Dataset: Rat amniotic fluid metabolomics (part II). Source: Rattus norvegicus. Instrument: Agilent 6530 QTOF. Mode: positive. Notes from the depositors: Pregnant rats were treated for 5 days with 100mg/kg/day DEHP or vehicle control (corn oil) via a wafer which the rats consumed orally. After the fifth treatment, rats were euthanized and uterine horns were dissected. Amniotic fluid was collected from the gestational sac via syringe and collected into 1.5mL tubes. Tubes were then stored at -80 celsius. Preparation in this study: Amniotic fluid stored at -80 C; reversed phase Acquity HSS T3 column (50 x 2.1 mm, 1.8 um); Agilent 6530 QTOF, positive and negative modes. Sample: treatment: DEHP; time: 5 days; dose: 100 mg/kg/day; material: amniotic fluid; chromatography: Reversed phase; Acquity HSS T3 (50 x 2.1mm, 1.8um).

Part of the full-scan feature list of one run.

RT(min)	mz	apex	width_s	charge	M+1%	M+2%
25.25	185.990	5.2e3	229	-	-	-
25.25	147.954	4.6e3	77	-	-	-
25.25	360.324	3.1e3	15	1	32	-
25.25	158.995	2.3e3	6	-	-	-
25.25	309.211	2.3e3	8	-	-	-
25.25	117.960	2.1e3	18	-	-	-
25.25	395.223	2.1e3	11	-	-	-
25.25	178.950	2.0e3	12	-	-	-
25.26	127.963	9.2e3	4	-	-	-
25.26	267.165	1.9e3	15	-	-	-
25.27	141.964	7.5e3	59	-	-	-
25.28	697.582	5.0e3	15	1	22	-
25.28	713.582	4.7e3	22	1	56	-
25.28	669.558	3.8e3	19	-	-	-
25.28	272.947	3.3e3	16	-	-	-
25.28	142.028	1.9e3	16	-	-	-
25.29	167.066	4.9e3	6	-	-	-
25.29	907.770	3.7e3	19	-	-	-
25.29	112.007	2.1e3	48	-	-	-
25.29	318.947	2.0e3	5	-	-	-
25.29	395.224	1.9e3	46	-	-	-
25.29	185.113	4.3e3	5	-	-	-
25.29	601.483	2.1e3	8	1	36	-
25.29	830.575	1.9e3	4	-	-	-
25.30	397.384	3.6e3	6	1	41	-
25.31	826.550	2.9e3	4	1	59	53
25.31	402.765	2.2e3	5	2	65	-
25.32	401.767	4.5e3	5	2	56	-
25.32	383.758	2.7e3	7	-	-	-
25.32	229.945	2.1e3	8	-	-	-
25.32	214.986	2.1e3	18	-	-	-
25.32	792.575	2.1e3	6	1	76	-
25.32	191.022	1.9e3	35	-	-	-
25.32	750.546	1.9e3	9	1	63	-
25.33	800.565	2.3e3	13	-	-	-
25.34	640.498	1.0e4	5	1	28	-
25.34	399.296	9.9e3	6	2	50	-
25.34	728.559	3.3e3	8	1	56	-
25.34	902.583	2.3e3	4	1	56	-
25.34	780.613	2.3e3	2	-	-	-
25.34	848.536	2.1e3	7	-	-	-
25.34	892.549	2.0e3	8	1	64	56
25.34	792.565	2.0e3	6	-	-	-
25.34	416.765	1.9e3	4	2	55	-
25.34	858.604	7.8e3	5	1	53	24
25.34	774.545	7.3e3	5	-	-	-
25.34	818.604	4.3e3	5	1	61	-
25.34	778.574	3.9e3	21	-	-	-
25.34	816.582	3.8e3	6	-	-	-
25.34	796.605	3.2e3	8	1	54	-
25.34	817.598	2.2e3	5	-	-	-
25.34	100.965	2.0e3	5	-	-	-
25.36	426.286	3.9e3	10	-	-	-
25.36	437.780	2.8e3	3	2	63	-
25.36	794.589	2.8e3	9	1	59	-
25.36	790.498	2.7e3	4	-	-	-
25.37	790.405	4.8e3	6	1	71	26
25.37	755.351	3.0e3	6	1	53	-
25.37	590.548	2.3e3	3	1	41	-
25.37	128.982	2.0e3	8	-	-	-
25.38	765.379	1.0e4	5	1	48	49
25.38	392.760	9.9e3	3	-	-	-
25.38	722.524	4.6e3	5	1	54	26
25.38	747.407	4.2e3	4	1	55	-
25.38	380.705	2.1e3	4	2	64	-
25.39	694.497	9.8e3	5	-	-	-
25.39	371.717	9.4e3	4	2	60	-
25.39	701.411	3.0e3	5	1	49	-
25.39	721.530	1.9e3	4	-	-	-
25.39	776.421	1.9e3	5	1	77	-
25.39	158.996	2.5e3	19	-	-	-
25.39	757.346	2.5e3	6	1	48	47
25.40	117.954	1.9e3	3	-	-	-
25.43	309.206	2.5e3	10	-	-	-
25.44	537.396	1.1e4	4	1	36	-
25.44	127.981	5.9e3	7	-	-	-
25.44	782.587	2.4e3	3	-	-	-
25.44	409.768	2.8e3	8	-	-	-
25.44	808.615	2.7e3	7	-	-	-
25.44	904.750	2.3e3	21	-	-	-
25.44	843.589	2.0e3	10	-	-	-
25.44	410.765	1.9e3	6	-	-	-
25.45	842.564	3.3e3	6	1	50	52
25.45	852.572	3.0e3	4	1	66	-
25.45	506.362	2.2e3	10	1	52	-
25.46	412.304	4.7e3	15	2	58	-
25.47	127.956	8.2e3	8	-	-	-
25.47	147.952	4.1e3	4	-	-	-
25.47	408.765	3.8e3	21	2	55	-
25.48	127.964	8.5e3	7	-	-	-
25.48	214.986	2.4e3	5	-	-	-
25.49	631.576	3.2e3	5	1	43	-
25.49	303.228	2.4e3	4	-	-	-
25.49	305.018	2.4e3	14	-	-	-
25.49	170.991	2.0e3	3	-	-	-
25.50	779.578	2.3e3	16	1	63	-
25.50	772.624	2.2e3	5	1	53	-
25.50	931.770	2.0e3	81	-	-	-
25.51	684.205	2.8e3	6	1	68	68
25.51	772.615	2.3e3	8	1	50	-
25.51	128.976	2.1e3	8	-	-	-
25.52	161.972	2.2e3	76	-	-	-
25.53	425.786	7.5e3	6	-	-	-
25.53	835.602	4.5e3	10	-	-	-
25.53	689.160	4.4e3	5	-	-	-
25.53	690.158	3.3e3	5	1	70	38
25.54	691.153	2.6e3	5	1	45	-
25.54	336.223	1.9e3	20	-	-	-
25.54	167.065	4.9e3	14	-	-	-
25.54	670.561	2.5e3	14	-	-	-
25.55	127.980	5.8e3	6	-	-	-
25.55	856.744	5.7e3	80	1	35	-
25.55	295.192	2.4e3	13	-	-	-
25.56	417.786	3.3e3	3	1	32	-
25.57	185.108	4.5e3	13	-	-	-
25.57	272.947	3.4e3	11	-	-	-
25.58	797.617	2.6e3	4	-	-	-
25.58	214.984	2.3e3	20	-	-	-
25.58	270.935	2.1e3	27	-	-	-
25.59	392.764	7.2e3	5	2	49	-
25.59	818.602	5.8e3	8	1	56	25
25.59	304.947	2.2e3	9	-	-	-
25.59	746.574	6.2e3	6	1	54	16
25.59	295.198	1.9e3	5	-	-	-
25.60	127.956	8.6e3	10	-	-	-
25.60	785.642	6.0e3	6	1	48	-
25.60	768.565	3.7e3	7	1	49	-
25.60	994.714	2.4e3	5	1	62	-
25.61	807.626	6.4e3	6	1	55	26
25.62	127.963	8.3e3	5	-	-	-
25.62	507.363	2.3e3	8	-	-	-
25.62	880.558	2.0e3	5	-	-	-
25.62	128.977	2.0e3	7	-	-	-
25.63	878.586	6.0e3	7	1	59	-
25.63	964.532	3.6e3	7	1	69	35
25.63	478.768	2.9e3	3	-	-	-
25.64	868.558	6.5e3	7	1	55	52
25.64	872.570	3.5e3	7	1	49	29
25.64	339.186	3.2e3	6	-	-	-
25.64	808.087	2.4e3	6	1	47	-
25.64	812.084	2.3e3	4	-	-	-
25.64	890.544	2.2e3	7	1	68	-
25.64	506.361	6.6e3	7	-	-	-
25.64	838.628	2.8e3	8	1	71	-
25.64	438.793	2.3e3	8	2	58	-
25.64	465.762	1.9e3	5	-	-	-
25.65	860.613	6.3e3	7	1	58	-
25.65	811.094	5.4e3	6	-	-	-
25.65	535.412	1.9e3	4	-	-	-
25.68	822.632	4.2e3	9	1	48	-
25.68	426.311	3.8e3	2	2	36	-
25.68	662.572	1.9e3	6	1	58	-
25.69	844.618	4.9e3	7	1	56	26
25.69	430.797	2.0e3	8	2	49	-
25.69	901.663	1.9e3	5	-	-	-
25.70	434.298	4.5e3	5	2	57	-
25.70	229.943	2.2e3	6	-	-	-
25.70	891.604	2.2e3	4	-	-	-
25.70	784.605	2.0e3	5	-	-	-
25.71	467.288	3.0e3	6	2	44	-
25.71	435.299	2.6e3	5	2	58	-
25.71	783.628	2.4e3	4	-	-	-
25.72	813.670	4.5e3	6	-	-	-
25.72	895.621	2.6e3	7	1	57	-
25.74	666.569	3.3e3	6	1	53	-
25.74	270.932	2.1e3	3	-	-	-
25.74	725.551	2.5e3	10	-	-	-
25.74	778.577	2.1e3	5	1	62	41
25.75	182.970	3.9e3	46	-	-	-
25.75	577.482	2.6e3	5	1	46	-
25.75	908.771	2.0e3	23	-	-	-
25.76	305.017	2.7e3	11	-	-	-
25.77	290.935	2.3e3	32	-	-	-
25.77	638.572	2.3e3	7	-	-	-
25.77	205.988	2.1e3	53	-	-	-
25.78	631.473	1.9e3	7	-	-	-
25.79	316.235	3.8e3	6	2	37	-
25.79	229.940	2.7e3	16	-	-	-
25.80	725.550	1.9e3	9	-	-	-
25.82	191.023	1.9e3	8	-	-	-
25.83	127.963	9.6e3	18	-	-	-
25.83	318.948	2.2e3	35	1	34	-
25.84	973.724	2.4e3	57	-	-	-
25.84	309.211	2.5e3	6	-	-	-
25.85	855.741	9.1e3	64	-	-	-
25.85	133.967	2.0e3	7	-	-	-
25.85	142.029	1.9e3	9	-	-	-
25.86	669.559	4.3e3	38	-	-	-
25.86	168.015	1.9e3	20	-	-	-
25.87	146.958	2.8e3	106	-	-	-
25.89	426.796	3.4e3	14	2	53	-
25.89	191.020	2.0e3	5	-	-	-
25.89	341.239	3.0e3	6	2	47	-
25.89	814.632	2.9e3	13	1	59	-
25.89	117.957	2.6e3	18	-	-	-
25.89	214.985	2.4e3	18	-	-	-
25.90	272.947	3.8e3	22	-	-	-
25.90	100.961	1.9e3	7	-	-	-
25.91	127.957	8.5e3	12	-	-	-
25.92	688.574	1.9e3	8	-	-	-
